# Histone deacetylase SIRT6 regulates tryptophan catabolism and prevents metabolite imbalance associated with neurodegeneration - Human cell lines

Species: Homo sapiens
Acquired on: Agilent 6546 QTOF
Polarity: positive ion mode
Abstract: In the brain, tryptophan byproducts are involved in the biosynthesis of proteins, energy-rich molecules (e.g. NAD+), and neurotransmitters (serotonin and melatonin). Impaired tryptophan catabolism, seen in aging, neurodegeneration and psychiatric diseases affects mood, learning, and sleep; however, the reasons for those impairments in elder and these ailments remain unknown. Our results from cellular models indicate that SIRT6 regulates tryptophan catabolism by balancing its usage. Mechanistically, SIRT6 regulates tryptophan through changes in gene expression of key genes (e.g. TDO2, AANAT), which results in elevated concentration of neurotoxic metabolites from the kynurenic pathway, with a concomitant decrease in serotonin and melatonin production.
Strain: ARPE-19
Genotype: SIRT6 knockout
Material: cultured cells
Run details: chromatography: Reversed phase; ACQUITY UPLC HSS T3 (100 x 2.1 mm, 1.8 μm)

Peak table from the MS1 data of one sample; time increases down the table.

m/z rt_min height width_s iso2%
118.094 0.51 3.4e4 15 -
118.094 1.08 3.2e4 16 -
203.232 1.12 3.8e4 14 16
93.602 1.16 1.3e5 14 -
263.243 1.16 5.8e4 5 -
85.088 1.16 3.5e4 13 -
102.616 1.16 3.5e4 11 -
685.280 1.18 2.1e4 5 -
194.762 1.18 2.0e4 6 -
94.103 1.18 1.8e4 8 -
215.233 1.18 1.8e4 16 -
86.594 1.18 1.6e4 11 -
176.091 1.18 1.6e4 8 -
85.028 1.18 1.6e4 11 -
109.597 1.20 1.0e5 11 -
291.639 1.20 6.8e4 14 -
112.112 1.20 6.4e4 15 -
458.702 1.20 4.6e4 8 -
377.676 1.20 4.4e4 6 -
306.137 1.20 3.2e4 5 -
79.586 1.20 2.9e4 11 -
58.065 1.20 2.7e4 15 -
172.180 1.20 1.9e4 13 -
101.083 1.20 1.7e4 11 -
355.974 1.22 3.9e4 9 -
335.461 1.22 3.2e4 9 -
182.033 1.22 2.5e4 9 -
99.980 1.22 2.2e4 9 -
97.968 1.22 1.9e4 9 -
149.952 1.24 1.4e5 6 -
255.939 1.24 1.2e5 6 19
141.006 1.24 1.0e5 10 55
151.949 1.24 8.9e4 6 -
194.975 1.24 5.8e4 6 -
153.948 1.24 5.5e4 6 -
93.504 1.24 4.8e4 8 -
254.986 1.24 4.1e4 9 -
296.965 1.24 4.0e4 6 -
304.959 1.24 3.8e4 6 -
354.129 1.24 3.7e4 9 -
